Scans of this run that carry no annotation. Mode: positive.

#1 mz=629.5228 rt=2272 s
543.5192|17 / 518.0841|4 / 517.4539|100 / 487.4688|8 / 475.5802|6 / 461.4191|5 / 431.4114|21 / 364.4029|3

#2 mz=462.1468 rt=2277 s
402.6587|46 / 367.4109|45 / 364.0639|45 / 359.0292|100 / 341.0169|51 / 296.8391|34 / 281.2308|33 / 185.9174|36 / 149.1832|33 / 137.0494|33 / 136.1157|31 / 109.1011|53

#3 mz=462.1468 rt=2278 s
445.0190|100 / 443.4308|8 / 404.2224|3 / 402.2902|4 / 377.1822|3

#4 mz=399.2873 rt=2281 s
381.3306|22 / 380.3802|4 / 363.4034|3 / 353.3457|7 / 299.1371|100 / 273.1911|6 / 255.1298|17 / 207.1558|3 / 199.0238|15

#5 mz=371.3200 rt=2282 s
355.1492|52 / 259.1912|100 / 241.1712|30 / 147.0439|24 / 129.0189|25 / 111.0823|4

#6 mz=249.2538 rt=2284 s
232.1098|4 / 231.1921|13 / 132.1279|100 / 118.1030|30

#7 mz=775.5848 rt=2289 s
594.2285|3 / 441.3150|3 / 363.6696|3 / 311.6787|3 / 258.2407|4 / 228.1985|3 / 221.2124|3 / 194.1306|3 / 185.0770|13 / 184.0734|100 / 153.0024|3 / 124.1094|3 / 106.8874|3

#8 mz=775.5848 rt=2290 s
758.6208|75 / 757.6625|100 / 731.1232|14 / 716.6232|31 / 715.4060|52 / 712.6665|15 / 690.4059|24 / 677.8175|36 / 663.4618|14 / 655.6813|19 / 651.6388|30 / 599.6290|18 / 590.6564|46 / 535.4911|13 / 399.3536|36 / 371.1734|17 / 339.3732|38 / 184.0480|42

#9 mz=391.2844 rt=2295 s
279.1877|100 / 261.0117|23 / 167.0154|16 / 149.0436|79 / 113.1065|34

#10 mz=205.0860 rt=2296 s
203.1444|11 / 187.9918|13 / 187.1274|39 / 177.1899|9 / 163.8407|4 / 161.2080|17 / 149.0560|100 / 146.9740|12 / 145.1617|17 / 135.1558|6 / 105.0464|11

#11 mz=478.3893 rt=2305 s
461.3762|98 / 460.4388|100 / 459.5082|15 / 443.2708|7 / 442.3694|10 / 436.4644|6 / 433.5055|7 / 432.4080|6 / 423.4377|7 / 421.5016|8 / 420.4731|11 / 419.3844|10 / 415.3616|9 / 393.2589|6 / 391.3846|8 / 350.8546|6 / 296.2680|11 / 295.3123|38

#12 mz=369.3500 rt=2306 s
351.3929|100 / 327.2935|25 / 324.4007|22 / 313.3156|37 / 273.3194|34 / 259.2534|44 / 257.2504|65 / 243.1982|89 / 233.2404|43 / 229.1972|31 / 219.2518|30 / 215.2281|28 / 203.2181|28 / 189.2003|31 / 175.1155|57 / 163.1329|38 / 161.0956|46 / 149.1600|31

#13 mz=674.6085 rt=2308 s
657.4803|100 / 656.5211|61 / 639.5676|19 / 638.6625|10 / 619.5190|17 / 618.5463|17 / 616.5446|26 / 611.3442|19 / 601.3574|8 / 590.3304|9 / 587.6928|13 / 576.7620|14 / 563.6861|10 / 554.2070|15 / 513.1971|9 / 364.3181|15 / 235.1322|9 / 184.1187|10

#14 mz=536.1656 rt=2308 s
415.0367|44 / 359.0287|16 / 344.9765|21 / 341.0178|7 / 326.9651|4 / 299.0620|100 / 281.0514|47 / 239.0949|6 / 225.0431|3 / 223.0637|10 / 221.0844|9 / 167.0555|18 / 149.0450|46

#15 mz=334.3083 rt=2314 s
317.2781|56 / 316.2649|100 / 299.1994|8 / 298.1750|13 / 290.1323|8 / 285.2918|9 / 278.0391|9 / 274.2784|8 / 260.2006|9 / 249.2186|9 / 219.1298|7 / 169.1894|26 / 143.1402|8 / 125.1185|9 / 122.9723|11 / 115.1532|24 / 109.1105|23 / 101.1127|28

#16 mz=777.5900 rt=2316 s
777.5837|57 / 760.6327|28 / 759.6102|53 / 741.5322|11 / 719.2125|33 / 717.6257|15 / 703.5187|9 / 693.0718|11 / 679.6553|46 / 657.5026|8 / 653.7649|21 / 619.5856|13 / 592.6155|100 / 591.6248|9 / 505.3119|10 / 429.2239|8 / 401.2681|8 / 400.3433|12

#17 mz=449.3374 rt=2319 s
440.3771|3 / 433.2072|14 / 432.3259|17 / 431.4395|100 / 413.4794|10 / 405.3344|4 / 391.3510|15 / 389.4185|8 / 361.3495|4 / 329.2938|5 / 319.2389|3 / 317.2431|4 / 295.3172|4 / 290.3576|3 / 282.3449|9 / 279.1986|3 / 207.2000|3 / 180.0551|3

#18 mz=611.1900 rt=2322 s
490.0565|6 / 419.9949|6 / 416.0376|13 / 415.0368|5 / 401.9844|6 / 356.0704|100 / 355.0700|74 / 300.0624|12 / 299.0620|17 / 286.0097|8 / 285.0097|10 / 282.0515|6 / 281.0511|7 / 240.0957|7 / 239.0950|16 / 222.0850|8 / 221.0844|20 / 149.0449|13

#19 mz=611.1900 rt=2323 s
594.4253|9 / 593.4838|12 / 592.4957|6 / 578.2164|8 / 555.3594|3 / 554.4566|4 / 372.1308|7 / 371.3002|5 / 356.1061|100 / 355.1052|65 / 282.1818|3 / 281.1606|6 / 222.0818|4 / 221.0949|6

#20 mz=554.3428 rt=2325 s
537.4903|44 / 536.6003|26 / 535.8731|10 / 519.3861|56 / 518.7156|7 / 496.4836|4 / 469.2941|3 / 441.3051|15 / 325.2611|6 / 311.2540|10 / 235.2155|4 / 233.2189|4 / 221.1342|23 / 207.0948|100 / 129.0661|6 / 117.0710|6

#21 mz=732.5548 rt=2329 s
715.6094|17 / 714.4758|15 / 674.5989|3 / 591.7277|5 / 547.5286|4 / 184.0667|100

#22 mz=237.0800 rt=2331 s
237.0835|11 / 195.0363|100 / 134.9786|8 / 116.9682|53

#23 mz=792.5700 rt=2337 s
775.6965|5 / 774.6022|17 / 749.5081|3 / 734.6862|5 / 733.6259|12 / 707.6583|3 / 705.3604|4 / 633.9320|3 / 607.6587|100 / 606.6417|17 / 605.6649|16 / 484.3689|6 / 431.2124|4

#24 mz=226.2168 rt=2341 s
209.1657|14 / 208.2005|27 / 198.2421|3 / 184.1534|7 / 167.9104|5 / 167.1638|100 / 166.0449|34 / 164.1401|3 / 151.9396|5 / 150.0411|17 / 141.1320|7 / 100.1225|10

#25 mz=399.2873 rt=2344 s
380.8731|6 / 339.3142|4 / 299.1793|100 / 273.2852|5 / 255.2138|16 / 199.0846|14

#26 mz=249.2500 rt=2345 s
231.1497|10 / 132.0693|100 / 118.1076|27

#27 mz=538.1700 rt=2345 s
478.8660|51 / 419.8528|47 / 417.0349|78 / 416.0373|13 / 361.0259|21 / 360.8387|15 / 346.9738|26 / 344.9761|11 / 322.9150|25 / 301.0590|100 / 300.0626|36 / 299.0618|85 / 283.0485|49 / 282.0518|18 / 281.0512|34 / 167.0556|22 / 151.0415|17 / 149.0449|69

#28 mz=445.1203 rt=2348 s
429.0872|100 / 427.2855|20 / 409.2767|3 / 341.1042|5

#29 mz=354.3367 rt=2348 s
354.3395|85 / 336.3259|3 / 325.3098|14 / 324.3255|5 / 199.9657|9 / 163.1328|5 / 119.0704|5 / 109.1012|5 / 103.0755|100 / 97.1013|5 / 95.0858|3

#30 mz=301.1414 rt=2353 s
301.1435|100 / 284.1837|4 / 283.0839|46 / 273.3352|2 / 266.3272|2 / 259.2310|3 / 257.1663|3 / 255.2468|4 / 243.8625|2 / 240.2586|24 / 231.2422|2 / 226.9638|3 / 223.1747|2 / 213.0553|3 / 191.1978|3 / 167.0295|3 / 143.0249|3 / 111.0545|3

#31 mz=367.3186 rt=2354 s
350.1788|7 / 349.3265|100 / 339.3988|5 / 331.3923|15 / 311.3167|11 / 307.2873|13 / 293.3105|6 / 283.2507|4 / 282.3389|6 / 271.2793|5 / 265.2913|5 / 255.2662|5 / 219.2325|5 / 191.2186|12 / 177.2002|4 / 163.2003|6 / 149.1216|4 / 109.1448|4

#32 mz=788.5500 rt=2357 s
603.5939|100 / 183.9769|19

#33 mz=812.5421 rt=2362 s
794.8290|10 / 754.8499|4 / 753.7643|9 / 752.7583|6 / 727.7397|4 / 727.0144|5 / 725.6335|100 / 714.7379|34 / 645.7101|4 / 627.6324|49 / 606.3918|3 / 605.6565|80 / 548.5502|4 / 454.3104|7 / 207.9515|68 / 184.0450|13

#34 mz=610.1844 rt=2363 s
418.9959|19 / 415.0362|7 / 400.9850|24 / 355.0703|79 / 344.9767|15 / 339.0385|3 / 299.0620|50 / 285.0099|100 / 281.0514|27 / 266.9989|9 / 239.0951|33 / 225.0434|8 / 221.0845|50 / 167.0556|16 / 149.0450|45

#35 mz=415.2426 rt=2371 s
398.3249|12 / 397.3274|38 / 396.3018|5 / 379.3987|6 / 371.3643|5 / 370.4323|4 / 357.2205|13 / 354.9985|9 / 337.2326|53 / 327.2201|8 / 311.2269|100 / 302.2746|5 / 235.1111|6 / 233.2265|6 / 207.1027|65 / 131.0412|28 / 119.0464|5 / 117.1090|12

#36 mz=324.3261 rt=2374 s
307.3164|19 / 306.2625|100 / 282.3456|33 / 280.7198|7 / 279.2652|9 / 275.7595|5 / 266.3003|11 / 263.3287|7 / 247.1219|9 / 239.1137|7 / 236.1293|7 / 226.2885|16 / 210.9891|7 / 198.1389|6 / 184.2059|9 / 156.0939|5 / 105.0254|6 / 98.0988|5

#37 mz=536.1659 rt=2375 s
415.0367|47 / 359.0287|16 / 344.9764|20 / 341.0179|7 / 326.9659|3 / 299.0619|100 / 281.0513|52 / 239.0949|7 / 223.0637|9 / 221.0843|9 / 167.0556|16 / 149.0450|47

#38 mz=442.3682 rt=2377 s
425.2806|22 / 424.3885|29 / 407.4163|3 / 384.1983|3 / 383.3485|5 / 382.3914|3 / 369.1339|100 / 367.4441|4 / 357.0818|10 / 330.2921|6 / 313.2602|30 / 311.1471|3 / 131.0404|3

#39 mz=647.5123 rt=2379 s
630.7224|4 / 629.6724|22 / 587.6437|4 / 184.0173|100

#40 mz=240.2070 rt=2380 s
223.2553|8 / 222.1787|13 / 198.2283|3 / 181.1890|100 / 180.2127|3 / 142.9510|4 / 120.1045|5

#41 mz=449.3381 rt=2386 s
440.8272|7 / 433.2286|14 / 432.3624|26 / 431.3679|100 / 421.4994|4 / 413.3822|11 / 393.3361|5 / 391.2694|13 / 389.4527|10 / 375.4629|4 / 371.3737|4 / 367.3022|4 / 365.0672|6 / 364.1197|4 / 319.2325|6 / 305.2142|5 / 277.0650|4 / 244.2202|5

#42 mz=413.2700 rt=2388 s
396.3710|26 / 395.3098|78 / 377.3569|11 / 357.2835|17 / 354.3615|10 / 353.3250|14 / 335.2455|12 / 329.0132|13 / 328.0462|14 / 325.2592|18 / 313.0953|12 / 309.2898|11 / 301.2589|100 / 279.2979|23 / 273.2787|12 / 269.2802|32 / 255.1684|28 / 205.1726|11

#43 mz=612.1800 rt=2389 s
420.9929|12 / 417.0335|12 / 402.9824|10 / 357.0674|100 / 356.0702|34 / 355.0698|61 / 301.0590|16 / 300.0626|10 / 299.0618|21 / 287.0067|24 / 286.0096|9 / 285.0096|26 / 281.0512|9 / 239.0951|20 / 223.0809|11 / 221.0841|26 / 167.0551|9 / 149.0448|22

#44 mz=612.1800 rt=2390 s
595.5497|14 / 594.6479|7 / 593.7939|7 / 579.2510|10 / 487.5067|5 / 373.1848|8 / 357.9058|3 / 357.1055|100 / 356.1082|35 / 355.1062|58 / 283.1720|6 / 281.1446|7 / 221.1132|5

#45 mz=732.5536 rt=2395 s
715.5944|12 / 714.3900|9 / 673.6346|4 / 647.3716|4 / 591.5928|4 / 547.4773|5 / 185.0014|4 / 184.0621|100

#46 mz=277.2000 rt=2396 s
259.2391|37 / 235.1735|13 / 221.0767|23 / 207.0695|46 / 199.0784|82 / 193.1440|40 / 185.1518|39 / 173.1517|86 / 161.0712|100 / 147.1041|50 / 146.1329|39 / 133.1323|20 / 130.9972|51 / 129.1022|15 / 119.0526|13 / 117.0299|61 / 105.0405|25 / 91.0683|15

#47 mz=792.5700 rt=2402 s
774.6345|21 / 733.5596|7 / 732.2734|4 / 607.6377|100 / 606.6112|27 / 605.6476|11 / 483.3541|3 / 458.2752|4 / 455.2948|4 / 429.2361|4

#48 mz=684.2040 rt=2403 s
475.0053|5 / 429.0893|30 / 418.9957|6 / 400.9858|11 / 359.0289|100 / 355.0703|51 / 341.0184|43 / 299.0621|16 / 285.0097|23 / 281.0518|11 / 239.0951|19 / 225.0432|32 / 223.0636|6 / 221.0843|32 / 167.0555|10 / 149.0450|27

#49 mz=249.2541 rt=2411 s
231.2248|11 / 132.1003|100 / 118.0685|29

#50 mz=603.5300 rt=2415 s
586.4636|54 / 585.5420|100 / 560.4570|12 / 559.2469|15 / 545.5355|21 / 544.6863|18 / 543.4514|22 / 541.4722|18 / 529.6419|29 / 518.2763|15 / 473.3425|28 / 441.2587|10 / 367.3966|10 / 341.3275|32 / 321.3048|20 / 319.3421|15 / 265.2590|74 / 247.2100|27

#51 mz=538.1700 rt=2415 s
478.8651|38 / 419.8529|44 / 417.0354|72 / 416.0348|11 / 361.0259|23 / 360.8401|13 / 346.9746|28 / 322.9145|20 / 301.0591|100 / 300.0627|40 / 299.0618|84 / 283.0486|49 / 282.0517|19 / 281.0515|45 / 223.0649|11 / 167.0555|33 / 151.0417|22 / 149.0450|79

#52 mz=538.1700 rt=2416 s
521.9120|4 / 521.1400|100 / 519.6306|5 / 505.1952|34 / 283.0873|8 / 282.1142|3 / 281.1164|9

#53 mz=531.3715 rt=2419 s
514.2936|29 / 513.4587|100 / 511.8347|11 / 496.2409|21 / 495.1959|11 / 488.0198|17 / 486.5074|11 / 473.3874|18 / 471.1880|19 / 468.2399|7 / 457.3948|17 / 455.2845|13 / 453.3881|8 / 447.1651|9 / 443.3853|10 / 387.4065|9 / 377.2923|8 / 369.2582|10

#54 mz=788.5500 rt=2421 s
603.6362|100 / 461.3341|3 / 184.0250|16

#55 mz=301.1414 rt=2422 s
292.2988|21 / 284.2727|14 / 283.1574|100 / 271.1859|8 / 269.1924|7 / 265.2822|22 / 241.0273|24 / 231.1820|5 / 228.0622|4 / 213.1304|24 / 203.1562|4 / 201.1857|8 / 175.2204|7 / 173.1689|13 / 171.0641|8 / 167.8293|4

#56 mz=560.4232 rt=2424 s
551.4367|13 / 543.5319|70 / 542.6041|100 / 541.5949|31 / 525.3923|15 / 516.5580|17 / 515.6626|12 / 502.3594|28 / 501.3972|12 / 500.3725|15 / 486.2993|20 / 476.3344|15 / 475.4086|18 / 473.3923|44 / 466.3606|12 / 442.3571|18 / 419.4832|18 / 383.3993|12

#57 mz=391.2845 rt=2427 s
373.3974|5 / 279.1437|100 / 261.2427|17 / 166.9365|22 / 148.9596|94 / 113.0519|37

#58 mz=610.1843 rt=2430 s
418.9954|21 / 415.0381|7 / 400.9845|22 / 359.0283|3 / 355.0700|99 / 344.9763|16 / 299.0619|50 / 285.0097|100 / 281.0513|25 / 268.9783|4 / 266.9989|8 / 239.0949|38 / 225.0431|8 / 221.0843|51 / 167.0555|15 / 149.0449|43

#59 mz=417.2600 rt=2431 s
417.2550|12 / 361.1926|100 / 305.1303|17

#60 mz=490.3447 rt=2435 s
481.7095|16 / 473.4187|59 / 472.2919|100 / 462.3961|8 / 455.3186|27 / 454.6539|12 / 446.4686|13 / 444.2605|10 / 434.3270|8 / 433.2739|12 / 432.2107|18 / 430.3926|13 / 416.4586|16 / 404.7422|12 / 403.2768|9 / 401.1369|9 / 373.3877|11 / 371.2856|18

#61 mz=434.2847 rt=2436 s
417.3864|9 / 416.4279|11 / 325.0669|4 / 323.0118|9 / 320.8253|4 / 312.0031|4 / 311.2150|100 / 235.1508|18 / 233.1554|6 / 105.0396|19

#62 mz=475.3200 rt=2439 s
457.3651|9 / 419.2618|34 / 418.2578|9 / 363.1991|100 / 362.1964|71 / 361.1920|12 / 307.1368|9 / 306.1337|14 / 305.1305|4

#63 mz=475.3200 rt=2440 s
419.3313|100 / 418.3587|36 / 417.4338|4 / 363.2542|7 / 362.2836|5

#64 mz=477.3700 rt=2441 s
468.3417|6 / 460.2996|71 / 459.3871|100 / 449.5304|5 / 445.3510|6 / 441.7082|14 / 431.4536|7 / 421.3528|24 / 419.4527|20 / 417.2773|17 / 415.3928|8 / 413.6942|5 / 403.3928|13 / 388.4396|11 / 387.4320|6 / 379.4475|5 / 358.4449|8 / 345.3419|6

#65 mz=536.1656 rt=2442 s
415.0367|43 / 359.0287|15 / 344.9764|19 / 341.0179|7 / 299.0619|100 / 281.0513|51 / 239.0948|6 / 225.0430|3 / 223.0636|10 / 221.0843|10 / 167.0555|17 / 149.0450|48

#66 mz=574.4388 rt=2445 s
557.3795|100 / 556.3302|93 / 539.5720|23 / 538.4345|16 / 518.4994|14 / 517.3937|12 / 516.4544|11 / 515.3210|35 / 511.5590|20 / 490.2285|12 / 489.2320|19 / 475.4412|15 / 474.4390|10 / 473.5123|38 / 462.2823|10 / 456.1157|13 / 301.2978|10 / 295.2666|16

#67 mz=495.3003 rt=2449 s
478.3601|30 / 477.5056|100 / 476.6850|30 / 460.4459|8 / 459.5018|19 / 449.3451|9 / 439.2318|29 / 437.1737|21 / 436.3260|11 / 435.4694|25 / 434.7400|19 / 433.3839|9 / 432.4238|8 / 417.4102|7 / 365.3093|10 / 281.1841|8 / 253.0948|9 / 247.2881|11

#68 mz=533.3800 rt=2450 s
525.1418|14 / 516.4094|27 / 515.4656|100 / 508.8788|6 / 498.3381|12 / 491.4552|5 / 474.4717|48 / 473.4876|55 / 471.1809|6 / 459.3307|8 / 457.3662|6 / 445.1873|9 / 403.3102|7 / 325.1680|7 / 311.2964|6 / 297.3071|5 / 255.0979|5 / 234.0391|6

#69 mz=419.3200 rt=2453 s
402.3737|3 / 401.3712|24 / 373.4119|4 / 363.2031|34 / 362.2206|12 / 297.1143|9 / 293.1191|74 / 275.0498|100 / 265.1903|4 / 261.1584|4 / 221.0530|5 / 166.9335|4 / 148.9448|5 / 141.0706|3 / 127.0676|90 / 113.0967|5 / 85.1097|22 / 71.0804|13

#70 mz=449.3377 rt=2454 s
433.2398|14 / 432.3647|10 / 431.3698|99 / 413.4559|10 / 405.3800|5 / 393.2492|28 / 392.4666|5 / 391.3781|8 / 389.3483|8 / 329.3442|28 / 328.3911|14 / 311.3739|6 / 255.1610|34 / 193.1224|8 / 165.1614|73 / 164.0872|100 / 106.1151|4 / 105.1362|10

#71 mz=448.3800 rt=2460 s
432.1615|5 / 431.3311|5 / 430.4064|29 / 328.3565|34 / 310.3850|6 / 164.1187|100 / 105.0499|6

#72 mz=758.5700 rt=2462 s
741.5267|8 / 740.5651|7 / 699.6188|4 / 617.6842|4 / 504.2884|11 / 503.1371|43 / 430.0994|4 / 429.1406|24 / 415.2545|3 / 355.2003|5 / 341.0492|10 / 282.0662|4 / 281.0592|39 / 184.0469|100

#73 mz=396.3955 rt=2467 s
379.3021|47 / 378.3445|100 / 368.3951|16 / 364.4321|6 / 360.3679|18 / 354.2343|9 / 353.3486|10 / 350.3240|14 / 339.2079|6 / 338.4127|10 / 337.2335|19 / 336.2006|12 / 333.2318|7 / 311.1867|7 / 293.3053|8 / 279.2162|8 / 249.2753|8 / 165.1926|7

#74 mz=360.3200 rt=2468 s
343.2355|15 / 342.2400|25 / 325.2771|3 / 305.1712|100 / 240.2111|24 / 105.0965|3

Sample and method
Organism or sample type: Homo sapiens
Acquired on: LTQ Orbitrap Velos
Treatment: icMERS-CoV infection
Time: 12 h
Method: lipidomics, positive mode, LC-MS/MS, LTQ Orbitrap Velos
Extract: MPLEx chloroform/methanol, lipid phase
Material: primary human airway epithelial cells
Study: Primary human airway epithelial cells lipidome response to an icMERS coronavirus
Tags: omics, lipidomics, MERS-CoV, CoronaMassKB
